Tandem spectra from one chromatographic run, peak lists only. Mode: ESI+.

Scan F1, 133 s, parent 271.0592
mz,intensity
120.0797,100
202.0877,51
206.0779,57
207.0822,21
220.0666,35
238.0736,22
249.0656,27
252.0862,22
256.1301,42
271.0628,42

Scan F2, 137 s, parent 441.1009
mz,intensity
127.0374,7
167.0707,5
169.0941,6
177.0482,5
193.0480,100
194.0524,12
195.1012,12
231.0470,5
439.1530,8
441.1031,6

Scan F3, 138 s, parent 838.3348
mz,intensity
110.0711,15
146.0541,15
153.1240,16
167.0675,13
205.0697,13
319.1262,12
433.1588,12
808.0178,18
810.3325,15
838.3399,100

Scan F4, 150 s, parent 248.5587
mz,intensity
124.9905,16
142.9986,18
151.0382,100
161.0129,8
177.0062,8
185.0143,7
203.0198,27
221.0321,28
237.0495,41
246.0565,22

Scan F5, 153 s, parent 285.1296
mz,intensity
181.0487,11
182.0536,2
185.0139,2
203.0231,4
221.0338,3
252.0594,10
261.0600,12
262.0626,4
263.0455,3
285.1291,100

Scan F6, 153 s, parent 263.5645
mz,intensity
153.0537,15
161.0091,20
181.0471,100
185.0111,14
187.0934,30
203.0198,30
221.0316,14
245.1364,47
252.0562,31
261.0622,76

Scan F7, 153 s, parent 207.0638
mz,intensity
113.0565,8
119.0483,18
140.9606,7
144.0085,10
146.0338,6
166.9572,9
174.9860,6
175.0385,12
205.0357,7
207.0662,100

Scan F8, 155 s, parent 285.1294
mz,intensity
81.0706,14
128.9855,14
177.0022,24
199.1108,16
217.1160,21
221.0793,20
233.0774,16
233.1547,14
242.0786,74
285.1290,100

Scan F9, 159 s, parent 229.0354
mz,intensity
97.0280,100
121.0273,49
127.0387,66
169.0662,52
175.0367,75
187.0401,64
194.9715,42
213.0520,84
214.0580,55
216.0672,41

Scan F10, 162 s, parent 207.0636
mz,intensity
89.0126,8
119.0455,21
147.0436,20
156.0224,7
157.0376,21
175.0363,64
176.0428,8
179.0702,17
194.9927,9
207.0661,100

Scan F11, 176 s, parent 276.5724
mz,intensity
142.9999,24
147.0427,28
175.0376,65
185.0147,24
203.0225,45
207.0636,100
221.0325,25
222.0464,46
256.0587,39
265.0633,46

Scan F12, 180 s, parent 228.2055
mz,intensity
105.0698,22
145.1086,26
155.0860,34
156.1390,73
159.0382,48
175.0390,100
183.1484,89
187.0634,24
211.0718,28
228.2068,99

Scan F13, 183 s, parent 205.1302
mz,intensity
83.0830,11
112.0455,11
135.0427,13
147.0382,26
156.9722,10
157.0552,10
162.0502,14
175.0421,15
187.0569,11
205.1319,100

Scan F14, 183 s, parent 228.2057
mz,intensity
131.0482,27
158.0391,24
159.0459,45
175.0438,25
177.0055,24
185.0666,23
187.0415,22
193.0760,21
197.0926,26
214.0619,100

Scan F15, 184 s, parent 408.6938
mz,intensity
130.0636,23
148.0500,33
177.0477,20
273.1284,31
297.0989,42
379.1657,47
379.6791,25
395.1272,20
405.6616,22
408.6899,100

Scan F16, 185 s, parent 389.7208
mz,intensity
86.0968,10
161.0923,6
165.0873,11
189.0852,6
207.0656,5
298.1629,7
354.2049,17
375.7238,25
376.2285,15
389.7211,100

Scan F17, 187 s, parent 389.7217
mz,intensity
177.0063,15
207.0662,15
219.0996,31
261.1575,17
287.0926,14
341.2022,16
354.1989,18
375.7399,16
377.0755,18
389.7227,100

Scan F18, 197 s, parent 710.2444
mz,intensity
153.0504,44
177.0551,100
207.0646,39
293.0817,39
326.1355,51
355.1138,41
468.1357,43
500.1491,77
530.1639,42
694.2431,43

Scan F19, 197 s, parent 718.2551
mz,intensity
137.0605,20
151.0390,15
163.0748,18
177.0540,17
181.0496,20
181.0876,14
191.0691,50
209.0792,100
387.1424,90
417.1562,17

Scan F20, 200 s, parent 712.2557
mz,intensity
127.0371,24
177.0533,100
207.0658,73
325.0964,26
326.1342,47
353.1053,52
355.1146,20
517.1671,23
694.2552,68
695.2392,34

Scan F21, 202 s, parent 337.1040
mz,intensity
81.0344,6
205.1548,7
211.2335,7
217.0490,6
260.1268,6
262.0454,6
294.9116,7
304.0538,7
329.1062,6
337.1003,100

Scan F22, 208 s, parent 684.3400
mz,intensity
120.0794,9
146.0594,6
183.1498,19
207.0643,7
219.0627,7
275.1293,7
293.1278,6
356.1998,5
474.2037,7
684.3381,100

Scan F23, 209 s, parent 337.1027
mz,intensity
123.0284,9
166.0925,15
173.0937,12
185.0360,8
267.0832,12
276.8999,8
290.0139,9
298.0715,9
325.0841,9
337.1010,100

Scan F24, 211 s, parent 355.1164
mz,intensity
177.0569,23
201.0520,48
203.0269,23
219.0195,21
237.0544,20
295.1005,25
326.0827,23
335.0899,33
337.0979,23
355.1191,100

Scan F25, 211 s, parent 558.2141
mz,intensity
273.1482,22
345.1458,11
512.2091,16
513.2284,10
555.1819,12
555.2171,17
555.2674,12
556.1812,16
556.2283,12
558.2151,100

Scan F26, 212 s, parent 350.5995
mz,intensity
142.9997,14
203.0208,17
221.0323,10
263.0558,19
272.0646,22
281.0663,33
307.0951,9
315.0811,100
325.1078,33
337.1057,9

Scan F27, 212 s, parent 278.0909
mz,intensity
105.0347,25
121.0649,31
129.0716,23
133.0689,23
203.0215,29
205.0833,27
229.0499,28
235.0730,75
244.0698,31
259.0932,100

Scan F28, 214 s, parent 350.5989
mz,intensity
263.0550,16
272.0620,31
281.0627,19
287.0731,12
292.0758,9
315.0804,100
323.0549,11
324.0850,14
325.1034,23
326.1092,10

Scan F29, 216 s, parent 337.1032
mz,intensity
109.0259,9
129.0164,8
223.0925,7
247.1238,8
253.0529,7
278.0616,9
305.0776,9
313.0590,8
335.1149,8
337.1016,100

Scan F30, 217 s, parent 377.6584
mz,intensity
277.1161,4
290.1361,2
345.1451,2
354.1428,2
354.6564,9
355.1533,2
363.1562,2
368.6542,8
369.1554,6
377.6577,100

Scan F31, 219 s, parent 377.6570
mz,intensity
305.1390,2
348.6591,2
354.1516,6
354.6565,5
355.1573,2
363.1580,3
363.6577,2
368.6540,12
369.1518,7
377.6563,100

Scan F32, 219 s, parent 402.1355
mz,intensity
105.0339,61
203.0219,26
215.1033,19
226.0647,20
269.0890,100
279.0432,19
335.1519,19
350.1050,19
365.0803,21
374.0967,19

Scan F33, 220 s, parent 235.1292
mz,intensity
84.9568,7
99.9850,7
138.9618,10
149.0177,5
170.9575,10
209.0425,7
212.9726,10
232.0556,11
235.1282,100

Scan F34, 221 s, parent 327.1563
mz,intensity
185.0457,45
213.0400,44
239.0712,65
259.0953,66
267.0898,38
269.1297,64
285.1116,100
298.1203,67
315.8585,42
325.1068,44

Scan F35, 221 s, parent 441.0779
mz,intensity
177.0482,13
183.1166,13
239.1385,9
259.0996,9
305.0873,11
308.0222,9
321.1148,11
406.1340,9
418.1078,9
441.0810,100

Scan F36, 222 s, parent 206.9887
mz,intensity
99.0786,13
128.0186,31
129.0157,40
129.1227,12
149.0985,12
161.9676,15
163.9834,41
184.9649,22
204.9923,12
206.9884,100

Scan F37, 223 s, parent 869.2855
mz,intensity
177.0538,7
353.1030,11
365.0945,8
383.1148,8
586.1664,8
723.2185,7
765.2226,9
783.2479,68
784.2537,26
869.2826,100

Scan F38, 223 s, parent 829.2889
mz,intensity
167.0689,58
325.1071,34
353.0997,100
365.1026,71
377.0977,52
383.1060,29
385.1276,49
395.1126,43
533.1782,51
563.1954,60

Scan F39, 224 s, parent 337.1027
mz,intensity
127.0303,11
221.0976,8
235.1597,9
250.0864,9
291.0603,8
291.0851,10
313.0721,13
316.0506,8
335.0824,10
337.0993,100

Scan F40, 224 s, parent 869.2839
mz,intensity
167.0718,30
337.1074,14
367.1137,14
383.1090,13
765.2239,23
783.2473,70
784.2537,17
785.2611,25
865.3109,13
869.2852,100

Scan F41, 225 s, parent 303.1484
mz,intensity
111.0934,9
157.0648,7
227.0574,6
255.0892,6
259.0938,13
278.9853,6
292.0585,6
294.1454,8
301.0639,6
303.1514,100

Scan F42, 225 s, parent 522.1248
mz,intensity
231.0474,6
274.0251,4
274.0701,100
275.0726,20
276.0779,4
522.1240,48

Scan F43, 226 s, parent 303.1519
mz,intensity
98.9742,12
137.0584,17
199.0735,13
231.1022,14
240.1313,12
259.0683,13
259.0925,18
272.1035,18
294.1485,20
303.1519,100

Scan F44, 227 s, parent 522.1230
mz,intensity
119.0888,6
137.0579,9
177.0534,11
274.0706,100
275.0706,15
402.0089,6
478.1345,6
498.4913,11
507.4975,17
522.1233,60

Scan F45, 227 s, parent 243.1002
mz,intensity
131.0483,34
149.0931,22
159.0457,20
175.0378,34
189.0522,30
190.0443,32
200.0863,25
220.0860,23
228.0731,34
243.0968,100

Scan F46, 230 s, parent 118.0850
mz,intensity
79.0159,10
101.9675,11
118.0839,100

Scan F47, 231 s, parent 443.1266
mz,intensity
261.0568,24
323.0809,18
353.0958,31
361.0932,27
362.1203,35
367.1130,23
383.2415,18
434.1242,39
441.0782,100
441.2612,18

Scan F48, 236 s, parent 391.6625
mz,intensity
130.0627,11
136.0735,9
161.0133,8
270.1316,21
279.1428,13
373.2009,11
376.6599,9
382.6516,17
383.1664,14
391.6617,100

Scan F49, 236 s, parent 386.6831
mz,intensity
361.6718,7
369.1713,8
375.1735,17
375.6748,7
376.6835,7
383.6741,6
384.1777,100
384.6790,41
385.1806,8

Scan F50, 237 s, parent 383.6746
mz,intensity
130.0640,2
231.0725,2
327.1360,2
368.6699,3
369.1701,2
369.6753,3
370.1792,3
374.6713,5
375.1728,5
383.6754,100

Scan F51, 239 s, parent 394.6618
mz,intensity
130.0648,15
133.0166,12
181.0863,12
270.1353,59
279.1436,100
288.1519,21
301.1177,19
322.1440,15
369.1544,23
383.1497,20

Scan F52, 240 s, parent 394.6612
mz,intensity
210.1293,17
244.1041,19
249.0985,23
279.1419,100
288.1396,20
299.7350,24
308.0611,20
322.1466,34
337.1116,23
392.1476,23

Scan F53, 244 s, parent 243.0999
mz,intensity
105.0337,16
131.0487,45
174.0652,16
175.0395,41
185.0560,26
189.0517,49
219.0759,14
225.0936,16
227.0724,15
243.0973,100

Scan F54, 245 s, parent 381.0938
mz,intensity
187.0428,6
235.1453,7
240.0683,6
286.0493,6
313.1545,7
349.1631,10
366.0711,11
379.0901,6
379.2025,10
381.0960,100

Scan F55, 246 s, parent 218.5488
mz,intensity
125.0615,15
127.0166,47
127.0367,16
129.0164,32
145.9768,15
161.9841,100
163.9802,42
176.2051,16
201.0053,13
201.1613,15

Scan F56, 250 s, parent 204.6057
mz,intensity
81.0689,8
144.0620,8
149.0555,8
167.0346,7
167.0634,12
175.0878,19
184.0939,35
193.0990,100
199.0646,8
202.1024,91

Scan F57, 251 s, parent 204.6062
mz,intensity
88.0168,14
116.0286,10
162.0987,11
167.0616,15
170.0963,14
175.0266,12
175.0842,13
184.0896,44
193.0963,65
202.1020,100

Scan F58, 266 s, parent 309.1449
mz,intensity
158.9976,10
194.1078,11
215.1111,20
248.1153,40
253.1034,11
257.1202,81
266.0779,13
266.1266,100
269.1065,10
309.1429,55

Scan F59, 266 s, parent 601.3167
mz,intensity
167.0786,6
213.1059,6
263.2382,6
339.1784,9
377.6624,6
455.2522,9
497.2651,19
515.2800,93
516.2885,15
601.3177,100

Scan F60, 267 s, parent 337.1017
mz,intensity
199.0271,14
221.1969,13
231.0792,15
279.1535,11
286.9286,11
291.1897,11
312.9085,12
332.9629,13
333.3946,16
337.0984,100

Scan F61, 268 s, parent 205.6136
mz,intensity
99.0795,8
157.0685,10
167.0883,7
172.1107,7
176.0986,17
185.0984,33
189.1140,9
194.1033,86
203.1097,100
204.1131,7

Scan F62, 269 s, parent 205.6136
mz,intensity
144.0640,6
167.0858,7
175.0277,4
185.0990,39
186.1012,5
188.1119,7
189.1154,8
194.1071,70
203.0451,5
203.1122,100

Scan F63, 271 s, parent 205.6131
mz,intensity
95.0917,10
147.0714,10
162.1006,8
166.0807,10
176.0970,23
185.1006,42
194.1054,100
194.2428,10
197.8157,11
203.1102,70

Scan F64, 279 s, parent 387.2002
mz,intensity
83.0844,23
99.0425,18
109.0251,33
127.0372,100
129.0586,17
231.0494,44
247.1698,17
351.1809,16
359.0775,16
385.2645,19

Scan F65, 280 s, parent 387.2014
mz,intensity
81.0323,9
127.0384,100
145.0452,10
149.0113,8
151.0352,8
191.0696,8
231.0482,38
318.1116,14
346.0336,8
349.1385,12

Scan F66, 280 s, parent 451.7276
mz,intensity
266.1196,2
267.1306,3
268.1409,2
296.1350,2
322.8495,2
346.1735,5
371.4036,2
437.7283,8
438.2277,2
451.7262,100

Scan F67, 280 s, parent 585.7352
mz,intensity
130.0618,25
167.0712,18
363.1291,13
389.0983,13
441.1914,14
450.1735,17
460.7024,13
470.1950,17
489.8752,14
585.7317,100

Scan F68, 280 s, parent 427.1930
mz,intensity
170.9675,6
248.1140,9
251.1452,8
253.1532,9
255.1102,10
268.0383,8
299.1498,10
383.2069,16
404.0836,7
427.1924,100

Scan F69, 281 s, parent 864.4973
mz,intensity
240.1334,20
245.1304,18
266.1529,28
337.1841,38
338.1771,15
422.2700,24
450.2727,19
620.3751,52
765.4212,17
864.4980,100

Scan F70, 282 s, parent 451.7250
mz,intensity
239.0955,1
345.6695,3
352.6671,2
388.1921,2
402.6941,3
416.2147,1
437.7275,5
438.2267,2
449.2338,2
451.7248,100

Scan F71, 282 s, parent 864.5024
mz,intensity
240.1343,16
337.1847,34
409.6956,24
450.2728,20
521.3068,18
620.3734,19
802.4198,14
818.3934,47
819.3959,17
864.5027,100

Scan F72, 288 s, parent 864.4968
mz,intensity
169.0982,11
266.1501,32
309.1955,11
337.1858,34
451.2773,11
521.3089,12
620.3796,33
621.3792,14
765.4357,17
864.4971,100

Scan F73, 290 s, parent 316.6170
mz,intensity
149.0579,9
190.0603,4
221.0442,4
227.0615,7
273.0845,7
282.0956,100
283.0956,6
284.0891,6
291.1007,10
294.1068,6

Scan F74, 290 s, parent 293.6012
mz,intensity
162.1273,54
163.1106,16
174.7923,16
177.1444,17
182.0733,16
251.0683,39
256.9989,15
273.0886,24
274.2510,64
282.0918,100

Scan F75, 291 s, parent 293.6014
mz,intensity
95.0462,18
162.1279,24
193.0616,16
200.0616,15
232.9142,19
251.0921,20
252.1494,22
273.0888,17
274.2531,29
282.0921,100

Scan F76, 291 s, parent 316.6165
mz,intensity
161.0564,6
220.0911,8
229.0800,6
273.0872,9
282.0591,7
282.0941,100
283.0994,7
285.1017,11
291.0975,13
294.1001,9

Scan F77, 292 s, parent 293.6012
mz,intensity
182.0681,8
183.0173,7
211.1670,6
251.0431,8
263.0975,8
273.0888,13
273.7740,9
275.2002,7
282.0926,100
291.0991,11

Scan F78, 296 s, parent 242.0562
mz,intensity
137.1303,69
141.9843,83
176.0225,73
187.0428,77
189.0488,75
213.0213,81
222.0005,83
228.0463,71
240.0560,100
242.0549,71

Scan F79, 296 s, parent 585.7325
mz,intensity
130.0631,17
159.0901,6
170.0592,5
275.0803,3
371.1276,3
384.1039,3
529.2007,4
571.7419,4
578.7313,3
585.7322,100

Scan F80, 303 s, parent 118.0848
mz,intensity
117.0291,6
117.0704,16
117.0913,6
117.9611,4
118.0843,100
118.1192,12

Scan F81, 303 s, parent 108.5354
mz,intensity
87.0037,82
90.9382,17
95.0111,28
95.0302,19
96.0117,100
98.1304,23
104.0623,13
105.0155,16

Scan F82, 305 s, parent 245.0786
mz,intensity
134.0330,37
177.0285,100
188.0603,40
189.0521,41
190.0574,85
216.9998,35
221.0678,35
230.9271,35
237.0397,39
243.0593,39

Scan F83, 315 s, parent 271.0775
mz,intensity
180.0077,17
205.0499,17
219.0409,20
233.0395,74
241.7515,16
242.0429,43
251.0390,100
259.0262,18
260.0700,55
267.1037,17

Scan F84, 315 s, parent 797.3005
mz,intensity
395.1661,100
396.1692,20
425.1206,18

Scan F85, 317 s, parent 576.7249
mz,intensity
130.0659,19
187.0951,31
245.1416,13
373.0876,12
373.1787,15
527.7269,16
537.2102,64
538.2148,13
559.2814,26
576.7282,100

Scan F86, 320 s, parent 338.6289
mz,intensity
98.9744,66
116.9827,50
158.0101,54
176.0227,43
216.1103,55
234.0852,53
243.0943,46
274.0928,49
313.0689,65
337.1027,100

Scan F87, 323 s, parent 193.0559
mz,intensity
135.0419,6
146.9509,6
152.0286,17
153.0403,7
155.0834,6
161.0584,8
170.0410,100
179.0459,10
189.8520,6
190.0404,6

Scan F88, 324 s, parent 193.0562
mz,intensity
151.0341,9
152.0278,21
161.0366,50
170.0377,100
174.0780,12
179.0464,38
183.0837,12
184.0497,18
191.0493,9
193.0583,58

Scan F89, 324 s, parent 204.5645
mz,intensity
146.9599,14
152.0305,13
160.0054,20
168.0502,13
179.0653,13
182.0482,12
185.0553,16
191.0548,37
192.0356,100
193.0561,36

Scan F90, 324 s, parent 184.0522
mz,intensity
97.9757,12
113.9650,9
144.9957,11
156.1335,11
159.9673,15
170.0406,100
171.0441,10
179.0448,40
180.0543,11
182.0482,38

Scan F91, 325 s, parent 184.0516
mz,intensity
97.9666,15
131.9718,14
133.9797,15
156.1365,18
159.9700,17
161.0302,21
170.0419,100
172.9644,18
179.0434,66
182.0520,26

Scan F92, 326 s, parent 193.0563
mz,intensity
128.0617,13
152.0336,11
155.0812,22
156.0924,16
170.0191,16
170.0411,100
170.9544,11
179.0483,23
184.0668,18
193.0558,24

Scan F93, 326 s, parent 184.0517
mz,intensity
113.0300,20
133.9772,20
152.0314,19
159.9683,22
161.0328,33
170.0376,100
170.1774,19
177.9775,23
179.0469,70
182.0517,26

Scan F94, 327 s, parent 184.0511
mz,intensity
113.9751,14
152.0295,48
155.0854,25
159.9679,40
161.0345,67
170.0398,100
171.0396,12
179.0467,47
182.0493,18
184.0510,32

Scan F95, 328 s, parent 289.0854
mz,intensity
155.0826,9
187.0419,9
211.0733,10
229.0853,20
230.0892,10
251.0671,12
257.0641,52
266.0695,98
275.0739,100
285.0461,10

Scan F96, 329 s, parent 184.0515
mz,intensity
97.9647,10
152.0318,18
154.0410,9
159.9669,15
161.0349,93
161.1617,9
161.1983,12
170.0407,100
179.0442,36
182.0537,11

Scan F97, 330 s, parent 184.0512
mz,intensity
134.0158,6
139.0379,11
152.0298,20
156.0580,8
159.9686,17
161.0347,100
170.0397,69
179.0464,33
182.0504,13
184.0538,7

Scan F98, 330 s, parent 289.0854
mz,intensity
175.0380,6
187.0356,8
213.0553,6
229.0841,15
230.0899,9
251.0678,15
257.0635,30
266.0692,75
275.0727,100
285.0423,9

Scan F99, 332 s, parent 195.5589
mz,intensity
135.0433,23
144.9790,9
161.0354,59
170.0422,100
173.0408,11
174.9708,21
179.0452,37
182.0502,19
193.0566,57
194.0461,12

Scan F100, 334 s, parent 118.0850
mz,intensity
78.9828,10
100.1105,8
118.0836,100

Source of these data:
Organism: Citrus sinensis
Instrument: maXis 4G
Preparation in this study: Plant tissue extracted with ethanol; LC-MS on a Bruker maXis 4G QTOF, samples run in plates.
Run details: strain: Valencia; hlb disease rating: 3; material: Roots; genotype: rootstock: Swingle
Study: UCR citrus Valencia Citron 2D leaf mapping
